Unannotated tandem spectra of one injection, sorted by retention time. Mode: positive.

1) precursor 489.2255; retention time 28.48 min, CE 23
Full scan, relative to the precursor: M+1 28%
M/Z,abundance
99.8662,12
352.3862,14
376.8702,12
424.1414,13
489.2253,100

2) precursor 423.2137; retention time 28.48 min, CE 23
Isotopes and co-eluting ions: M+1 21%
M/Z,abundance
65.9622,11
147.8828,13
178.1644,11
224.9340,12
375.2430,12
423.2139,100

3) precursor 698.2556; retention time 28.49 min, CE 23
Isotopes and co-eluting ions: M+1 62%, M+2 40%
M/Z,abundance
124.8549,42
139.0024,39
221.0841,52
295.1035,100
299.7061,40
369.1219,59

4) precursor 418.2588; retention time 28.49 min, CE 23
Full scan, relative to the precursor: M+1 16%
M/Z,abundance
52.0579,71
68.0933,72
147.1381,92
289.8410,74
346.0692,100

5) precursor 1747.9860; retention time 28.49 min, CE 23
M/Z,abundance
161.6534,79
183.0960,96
265.8426,100
425.9413,77
894.4650,88
918.4220,88
1005.7971,98
1735.8671,94

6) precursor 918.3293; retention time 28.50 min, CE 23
M/Z,abundance
116.1456,86
124.1346,100
174.1084,79
245.9181,88
257.9482,85
297.9483,94
300.7627,84
551.1519,92
584.1677,85

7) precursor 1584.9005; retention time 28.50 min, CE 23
M/Z,abundance
162.9140,96
285.9896,90
312.7895,92
1578.6609,100

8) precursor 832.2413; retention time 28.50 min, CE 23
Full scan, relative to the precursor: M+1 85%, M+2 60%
M/Z,abundance
107.9671,9
221.0841,10
239.0944,19
281.0508,11
299.0624,40
355.0702,100
415.0357,20
429.0883,14
503.1095,11
688.9271,10

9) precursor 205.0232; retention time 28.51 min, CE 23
M/Z,abundance
88.9780,16
95.8667,7
169.0414,9
181.2199,9
205.0234,100

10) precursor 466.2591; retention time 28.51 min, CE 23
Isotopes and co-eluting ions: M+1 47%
M/Z,abundance
179.1737,88
268.9835,100
306.2155,87
388.8828,84

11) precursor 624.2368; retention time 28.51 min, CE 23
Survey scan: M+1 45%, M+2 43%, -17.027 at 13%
M/Z,abundance
76.0512,50
170.1994,56
194.9388,59
203.0710,57
260.8082,56
295.1042,100

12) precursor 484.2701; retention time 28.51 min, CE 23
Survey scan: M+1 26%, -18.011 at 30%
M/Z,abundance
93.1154,48
183.8013,56
207.2240,63
230.2478,52
230.7398,50
300.1569,50
484.2726,100

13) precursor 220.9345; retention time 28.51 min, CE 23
M/Z,abundance
75.0405,23
88.9780,27
90.9765,100

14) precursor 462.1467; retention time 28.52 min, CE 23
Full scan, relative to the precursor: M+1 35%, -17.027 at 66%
M/Z,abundance
60.8909,84
66.0079,89
176.8689,97
199.9299,87
231.2099,96
252.7626,89
440.7747,100

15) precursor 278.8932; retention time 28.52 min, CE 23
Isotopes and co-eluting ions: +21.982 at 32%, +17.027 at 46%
M/Z,abundance
53.0283,85
65.9567,100
78.0909,87
202.9603,94

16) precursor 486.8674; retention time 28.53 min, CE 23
M/Z,abundance
373.3952,79
446.9398,81
453.2694,81
469.1800,100

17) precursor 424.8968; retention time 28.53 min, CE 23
M/Z,abundance
83.1006,79
161.1769,80
284.0176,100
301.9759,98
333.9513,92

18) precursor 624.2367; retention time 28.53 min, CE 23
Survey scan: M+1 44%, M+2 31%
M/Z,abundance
121.8720,67
127.0986,59
202.0658,100
229.7515,65
592.8928,67

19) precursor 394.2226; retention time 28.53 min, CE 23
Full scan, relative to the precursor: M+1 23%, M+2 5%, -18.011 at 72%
M/Z,abundance
55.6308,85
58.9168,85
68.7762,84
69.3704,87
72.2058,91
226.4431,100
370.5596,86
373.7406,95

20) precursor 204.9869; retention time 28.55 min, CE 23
M/Z,abundance
60.0380,10
88.9781,25
204.9869,100

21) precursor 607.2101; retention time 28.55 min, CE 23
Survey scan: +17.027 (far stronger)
M/Z,abundance
124.0108,97
139.9758,86
208.8226,88
220.0595,100
329.8960,86

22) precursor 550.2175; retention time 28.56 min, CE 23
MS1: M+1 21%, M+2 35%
M/Z,abundance
177.0912,98
184.1692,99
185.1295,100
225.8933,97

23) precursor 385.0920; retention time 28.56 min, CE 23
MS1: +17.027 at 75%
M/Z,abundance
232.1628,12
257.2864,12
336.2580,13
340.9107,12
385.0912,100

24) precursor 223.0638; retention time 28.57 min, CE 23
M/Z,abundance
110.1450,21
129.0954,22
156.9686,21
190.9789,26
223.0637,100

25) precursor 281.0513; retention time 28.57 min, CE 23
M/Z,abundance
62.9203,64
202.0656,97
255.0798,61
271.7324,59
281.0508,100

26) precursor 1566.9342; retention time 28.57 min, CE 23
M/Z,abundance
191.7052,55
196.1243,62
201.8894,52
202.0887,100
212.5421,56
216.0943,55
227.8034,55
233.9554,70
746.0811,57
1047.9740,64

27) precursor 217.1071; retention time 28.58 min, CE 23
M/Z,abundance
48.9416,26
80.9127,23
91.8633,23
155.0703,42
204.1884,26
214.8404,26
217.1060,100

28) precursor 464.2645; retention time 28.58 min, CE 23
M/Z,abundance
64.0082,87
65.0078,82
75.9135,84
81.9962,94
115.8682,91
196.0169,96
218.2174,87
260.9139,89
350.1558,85
442.3145,100

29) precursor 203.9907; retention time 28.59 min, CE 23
M/Z,abundance
109.9806,13
139.8185,14
172.1827,14
203.9904,100

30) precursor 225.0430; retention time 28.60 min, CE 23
M/Z,abundance
66.0636,35
223.1945,48
225.0430,100

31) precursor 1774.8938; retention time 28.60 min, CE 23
M/Z,abundance
192.1107,86
218.7327,86
343.4852,94
585.2512,92
1147.8784,100
1470.2789,97

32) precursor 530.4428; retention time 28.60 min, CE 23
M/Z,abundance
72.9335,81
145.9255,76
149.0752,85
176.2064,83
211.2137,75
321.3316,82
431.1458,100
513.7881,72

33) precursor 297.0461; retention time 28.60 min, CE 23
M/Z,abundance
125.9828,46
227.2779,38
292.3622,36
297.0453,100

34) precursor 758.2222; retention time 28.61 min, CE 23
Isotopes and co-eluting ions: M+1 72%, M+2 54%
M/Z,abundance
167.0557,10
221.0848,15
239.0952,18
281.0514,28
299.0616,100
355.0699,55
359.0291,36
415.0368,37
429.0881,61
503.1072,55

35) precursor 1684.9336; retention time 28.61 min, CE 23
M/Z,abundance
161.8569,90
162.8695,84
170.5589,89
221.8495,80
242.3123,89
261.1215,97
563.5446,89
1459.1187,100

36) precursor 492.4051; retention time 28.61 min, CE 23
M/Z,abundance
62.0307,91
103.0044,93
228.9362,95
239.8095,91
315.6612,94
432.2718,100

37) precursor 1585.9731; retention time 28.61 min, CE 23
M/Z,abundance
207.1185,88
214.4783,81
234.2592,85
255.1929,86
351.9925,82
361.1721,83
444.4301,100
553.6163,82
678.0553,84
1407.7705,90

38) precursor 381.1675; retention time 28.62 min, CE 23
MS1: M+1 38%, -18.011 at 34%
M/Z,abundance
80.9508,5
107.0055,6
133.9241,8
153.1182,6
202.0658,13
381.1674,100

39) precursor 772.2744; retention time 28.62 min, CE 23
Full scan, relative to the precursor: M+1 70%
M/Z,abundance
141.1576,100
147.1562,93
150.0951,93
221.0205,93
233.2875,87

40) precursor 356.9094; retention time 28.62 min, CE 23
M/Z,abundance
77.0151,94
119.1088,94
149.0939,100
153.9514,95

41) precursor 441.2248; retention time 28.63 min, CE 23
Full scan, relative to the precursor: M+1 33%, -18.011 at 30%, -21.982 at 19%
M/Z,abundance
72.9589,4
135.1573,5
169.2052,5
216.0216,4
419.9947,5
441.2249,100

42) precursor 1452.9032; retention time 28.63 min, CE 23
M/Z,abundance
158.4207,97
217.5463,100
297.3692,79
314.5910,88
706.8712,81

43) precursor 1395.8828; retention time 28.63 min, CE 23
M/Z,abundance
290.5347,100

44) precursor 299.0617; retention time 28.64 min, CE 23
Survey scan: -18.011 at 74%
M/Z,abundance
185.0473,65
229.7607,73
299.0614,100

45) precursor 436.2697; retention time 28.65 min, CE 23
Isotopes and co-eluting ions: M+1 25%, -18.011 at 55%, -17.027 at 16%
M/Z,abundance
156.1176,75
260.1681,100
264.2276,83
346.0240,93

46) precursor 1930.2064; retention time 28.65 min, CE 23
M/Z,abundance
202.0887,100
206.4691,52
442.5287,66
443.4951,57
518.3199,57
590.3583,59
800.6843,65
1639.1938,60

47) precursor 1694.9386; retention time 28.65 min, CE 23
M/Z,abundance
155.9940,91
163.9210,78
301.1438,100
302.2835,79
654.1061,88
696.8611,91
718.9366,77
876.4810,81
1180.1110,82
1227.0031,80

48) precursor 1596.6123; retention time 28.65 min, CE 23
M/Z,abundance
220.5049,74
242.9984,81
248.8284,63
301.4338,66
377.0870,65
414.9345,63
576.9963,100
727.8477,77
1224.4517,67

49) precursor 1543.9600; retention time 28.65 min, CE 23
M/Z,abundance
226.4927,83
248.4538,82
348.9745,82
524.3391,80
562.2693,89
585.2512,100
821.1500,93
896.6757,81
1352.6215,87

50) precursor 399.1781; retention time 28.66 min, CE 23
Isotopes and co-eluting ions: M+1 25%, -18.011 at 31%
M/Z,abundance
84.9605,2
101.9854,3
111.0391,2
122.1112,2
166.0423,2
199.8263,2
330.9146,2
399.1778,100

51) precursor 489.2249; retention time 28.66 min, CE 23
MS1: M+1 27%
M/Z,abundance
191.9218,8
198.9108,8
200.0222,8
489.2245,100

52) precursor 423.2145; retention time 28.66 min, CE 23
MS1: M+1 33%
M/Z,abundance
245.0808,13
337.3493,15
414.3552,12
414.3950,14
423.2140,100

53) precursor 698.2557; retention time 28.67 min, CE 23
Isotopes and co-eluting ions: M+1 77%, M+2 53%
M/Z,abundance
81.0063,36
239.0945,93
295.1027,50
369.1210,100
384.4282,39
385.3871,40
468.8880,36
500.7120,36
500.7742,41
603.1916,37

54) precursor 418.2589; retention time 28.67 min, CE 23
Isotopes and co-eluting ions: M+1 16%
M/Z,abundance
82.0193,96
95.9959,84
159.8119,100
346.3278,90
362.7449,89

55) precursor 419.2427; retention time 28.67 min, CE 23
M/Z,abundance
53.9356,83
77.8756,100
89.9695,84
94.0970,90
100.0522,92
104.0756,92
158.0081,94
172.2194,80
197.8387,83
240.2172,87

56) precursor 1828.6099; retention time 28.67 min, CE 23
M/Z,abundance
202.0888,100
222.7634,55
361.0177,55
373.7635,50
484.9250,52
529.0760,57
814.6823,54

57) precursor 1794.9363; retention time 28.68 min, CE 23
M/Z,abundance
156.1455,63
168.9112,66
202.0888,100
260.1584,60
279.1775,62
324.6219,61
542.7576,69
1550.3165,71
1574.3341,71
1763.6720,72

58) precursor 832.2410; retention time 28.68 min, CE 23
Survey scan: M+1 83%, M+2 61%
M/Z,abundance
221.0843,16
239.0951,25
281.0518,14
299.0624,24
355.0702,100
359.0288,14
415.0361,10
429.0893,24
503.1092,10
666.5865,10

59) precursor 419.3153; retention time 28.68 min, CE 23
M/Z,abundance
52.6542,90
54.1620,95
58.3087,95
87.4194,89
87.4685,89
90.7076,93
95.8208,94
139.8087,87
215.4719,97
233.8577,100

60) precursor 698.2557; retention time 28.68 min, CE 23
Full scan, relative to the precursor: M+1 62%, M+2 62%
M/Z,abundance
86.9057,86
88.9781,95
96.1010,77
109.0157,100
112.8611,85
160.1982,88
173.8867,80
425.9929,94
476.5340,87

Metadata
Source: Homo sapiens
Acquired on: Thermo Orbitrap Exploris 240
Study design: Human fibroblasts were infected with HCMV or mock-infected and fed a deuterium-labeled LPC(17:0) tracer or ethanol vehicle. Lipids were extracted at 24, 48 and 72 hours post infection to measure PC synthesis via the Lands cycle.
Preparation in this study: Cells washed with PBS, scraped in cold 50% methanol, lipids extracted twice with chloroform, dried, resuspended in methanol:chloroform:isopropanol 1:1:1; reverse-phase C18 UHPLC, Orbitrap Exploris 240, positive mode, full scan with dd-MS2.
Time: 24 hours post infection
Treatment: HCMV infection (TB40/E-GFP)
Material: cultured fibroblast cells
Strain: HFF-hTERT fibroblasts
Data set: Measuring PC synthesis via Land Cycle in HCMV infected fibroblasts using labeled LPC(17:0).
